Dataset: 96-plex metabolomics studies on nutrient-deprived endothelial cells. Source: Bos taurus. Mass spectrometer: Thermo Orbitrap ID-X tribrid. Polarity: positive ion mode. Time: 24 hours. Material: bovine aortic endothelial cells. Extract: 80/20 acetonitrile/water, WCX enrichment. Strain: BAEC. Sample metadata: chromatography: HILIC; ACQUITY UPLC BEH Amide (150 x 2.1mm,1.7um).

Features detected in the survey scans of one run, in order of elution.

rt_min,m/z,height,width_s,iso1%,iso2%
13.18,279.299,1.5e5,5,-,-
13.20,254.248,9.3e5,7,-,-
13.20,253.258,1.9e5,5,-,-
13.20,285.283,3.8e5,3,-,-
13.20,282.828,3.3e5,6,13,-
13.20,278.778,2.4e5,4,-,-
13.20,280.300,1.7e5,3,-,-
13.20,281.305,1.4e5,7,-,-
13.20,279.309,1.2e5,12,-,-
13.22,258.786,1.2e6,3,39,-
13.22,249.774,1.0e6,4,44,-
13.22,260.795,9.7e5,5,-,-
13.22,258.787,9.2e5,5,49,-
13.22,251.784,9.0e5,5,-,-
13.22,249.273,8.3e5,5,-,-
13.22,255.775,7.9e5,4,-,-
13.22,254.265,7.4e5,4,-,-
13.22,251.289,6.9e5,3,-,-
13.22,251.278,6.7e5,4,-,-
13.22,252.280,6.4e5,4,-,-
13.22,255.232,4.9e5,6,-,-
13.22,254.767,4.6e5,4,-,-
13.22,259.799,3.4e5,4,-,-
13.22,256.329,2.9e5,6,-,-
13.22,249.267,2.6e5,3,-,-
13.22,259.772,2.3e5,3,-,-
13.22,249.264,1.9e5,4,-,-
13.22,278.320,1.9e5,4,-,-
13.22,284.299,1.7e5,5,24,-
13.22,276.772,1.6e5,7,54,-
13.22,285.182,1.5e5,10,-,-
13.22,277.790,1.4e5,6,-,-
13.22,282.276,1.2e5,7,-,-
13.22,280.259,1.2e5,7,-,-
13.24,257.784,4.4e5,5,-,-
13.24,258.273,2.9e5,4,-,-
13.24,260.805,1.9e5,4,-,-
13.24,253.295,1.7e5,5,-,-
13.24,251.302,1.2e5,7,-,-
13.24,281.308,4.1e5,4,26,-
13.24,276.783,2.4e5,4,-,-
13.24,284.308,2.4e5,10,-,-
13.24,280.260,1.5e5,13,-,-
13.24,280.715,1.2e5,4,46,-
13.24,285.275,1.2e5,4,-,-
13.24,276.265,1.1e5,4,-,-
13.25,258.238,6.3e5,6,37,-
13.25,254.317,4.2e5,9,25,-
13.25,251.805,3.9e5,5,19,-
13.25,256.305,3.3e5,4,-,-
13.25,259.799,3.1e5,3,-,-
13.25,251.808,1.4e5,5,51,-
13.25,255.750,1.2e5,4,-,-
13.25,282.720,5.7e5,4,12,13
13.25,284.776,4.7e5,4,21,-
13.25,284.218,4.5e5,4,-,-
13.25,285.779,3.8e5,4,-,-
13.25,279.799,3.5e5,5,-,-
13.25,276.780,2.8e5,7,-,-
13.25,277.228,2.3e5,6,-,-
13.25,276.284,1.8e5,5,-,-
13.25,277.786,1.4e5,6,-,-
13.25,277.237,1.4e5,6,-,-
13.25,280.802,1.1e5,5,54,-
13.27,251.232,7.2e5,5,-,-
13.27,251.233,5.6e5,6,-,-
13.27,251.734,4.0e5,5,-,-
13.27,250.730,3.6e5,6,-,-
13.27,253.258,3.4e5,9,-,-
13.27,249.778,3.0e5,8,20,-
13.27,250.799,2.7e5,6,-,-
13.27,252.292,2.6e5,4,-,-
13.27,252.237,2.5e5,4,-,-
13.27,252.812,2.5e5,5,52,-
13.27,257.327,2.2e5,13,-,-
13.27,249.282,2.2e5,4,-,-
13.27,259.262,1.8e5,4,-,-
13.27,286.235,2.5e5,6,-,-
13.27,278.240,1.8e5,5,-,-
13.27,277.768,1.5e5,6,-,-
13.27,279.288,1.3e5,6,-,-
13.27,277.231,1.3e5,6,-,-
13.27,280.808,1.2e5,8,-,-
13.27,277.234,1.2e5,7,-,-
13.27,280.787,1.1e5,6,-,-
13.29,250.288,5.2e5,6,-,-
13.29,251.719,4.9e5,5,-,-
13.29,255.228,2.5e5,5,-,-
13.29,251.802,2.2e5,7,-,-
13.29,249.793,1.9e5,9,53,-
13.29,258.291,1.9e5,4,-,-
13.29,253.698,1.8e5,5,-,-
13.29,254.200,1.3e5,4,-,-
13.29,255.276,1.2e5,9,-,-
13.29,260.220,1.1e5,9,-,-
13.29,279.187,3.6e5,9,19,-
13.31,250.677,3.5e5,7,-,-
13.31,254.702,3.0e5,7,-,-
13.31,256.330,2.2e5,10,-,-
13.31,251.297,1.3e5,8,-,-
13.31,251.254,1.2e5,8,-,-
13.31,250.285,1.1e5,7,-,-
13.31,282.721,7.7e5,8,-,-
13.31,281.703,6.4e5,9,-,-
13.31,282.710,2.0e5,8,-,-
13.31,280.199,1.5e5,6,-,-
13.31,281.266,1.2e5,14,-,-
13.32,346.454,1.7e5,5,-,-
13.32,346.333,1.3e5,5,-,-
13.32,338.322,1.3e5,6,25,-
13.32,345.350,1.1e5,5,-,-
13.34,255.251,4.8e5,8,20,-
13.34,252.704,2.3e5,6,-,-
13.34,254.771,2.3e5,13,-,-
13.34,252.698,1.4e5,7,-,-
13.34,257.217,1.3e5,6,-,-
13.34,250.751,1.1e5,7,-,-
13.34,258.705,1.1e5,7,-,-
13.34,283.263,2.7e5,5,-,-
13.34,282.279,1.2e5,9,-,-
13.35,348.303,8.6e5,8,-,-
13.35,347.299,8.3e5,8,-,-
13.35,347.460,2.6e5,6,-,-
13.37,258.273,5.3e5,6,16,-
13.37,249.765,5.0e5,5,-,-
13.37,259.709,3.9e5,6,-,-
13.37,257.766,1.4e5,6,-,-
13.37,250.778,1.1e5,6,-,-
13.37,286.303,8.3e5,6,-,-
13.37,286.300,2.8e5,6,-,-
13.37,283.222,1.5e5,11,-,-
13.37,348.306,9.6e5,8,-,-
13.39,250.289,2.9e5,5,-,-
13.39,249.786,2.8e5,8,-,-
13.39,259.210,2.7e5,5,-,-
13.39,255.754,1.8e5,5,-,-
13.39,259.714,1.6e5,5,-,-
13.39,250.248,1.2e5,5,-,-
15.94,251.235,2.1e5,2,-,-
15.94,256.242,2.0e5,2,-,-
15.94,255.245,1.6e5,5,-,-
15.94,254.228,1.3e5,5,-,-
15.94,252.738,1.3e5,4,-,-
15.96,252.235,1.5e5,8,-,-
15.96,252.268,1.1e6,5,-,-
15.96,251.738,2.5e5,5,20,-
15.96,252.241,1.9e5,5,25,-
15.96,251.236,1.8e5,3,-,-
15.96,256.243,1.4e5,3,-,-
15.96,256.228,1.1e5,3,-,-
15.96,257.269,1.1e5,5,-,-
15.97,235.241,1.2e5,8,-,-
15.99,255.234,3.9e5,3,-,-
15.99,259.253,3.7e5,7,-,-
15.99,257.251,1.4e5,6,-,-
15.99,255.327,3.1e5,5,-,-
15.99,255.267,2.2e5,5,-,-
16.00,233.209,2.9e5,27,-,-
16.00,227.114,1.4e5,76,-,-
16.01,253.207,1.7e5,6,-,-
16.01,256.242,1.7e5,3,46,-
16.01,260.271,1.5e5,8,-,-
16.01,254.736,1.2e5,11,-,-
16.01,253.242,1.1e5,8,-,-
16.01,250.265,1.4e5,6,-,-
16.01,252.739,1.3e5,3,-,-
16.02,231.295,3.2e5,5,-,-
16.02,230.270,1.4e5,6,-,-
16.04,258.247,3.7e5,10,-,-
16.04,254.228,1.4e5,6,-,-
16.05,229.285,6.1e5,6,-,-
16.05,234.218,3.8e5,23,15,-
16.05,228.229,1.6e5,13,40,-
16.05,231.796,1.1e5,22,-,-
16.07,255.234,3.8e5,5,18,6
16.07,258.278,3.0e5,5,15,-
16.07,256.228,3.0e5,3,-,-
16.07,252.241,1.6e5,3,-,-
16.07,255.251,2.8e5,2,-,-
16.07,255.219,2.5e5,6,-,-
16.08,231.298,1.1e6,8,-,-
16.08,233.305,2.9e5,11,-,-
16.08,230.292,2.3e5,11,-,-
16.08,228.224,1.2e5,6,-,-
16.09,257.225,3.0e5,8,-,-
16.09,255.213,4.4e5,3,-,-
16.09,258.278,2.5e5,6,-,-
16.10,229.286,6.2e5,8,-,-
16.10,231.296,6.1e5,13,-,-
16.12,259.253,4.9e5,8,9,-
16.12,258.335,2.4e5,3,-,-
16.12,257.329,1.3e5,3,-,-
16.13,234.295,1.1e6,9,5,-
16.13,229.235,5.1e5,17,-,-
16.13,233.292,3.6e5,9,-,-
16.13,230.282,1.2e5,8,-,-
16.13,227.272,1.2e5,9,-,-
16.13,227.757,1.2e5,6,44,-
16.14,256.228,5.4e5,8,-,-
16.14,257.232,2.4e5,16,-,-
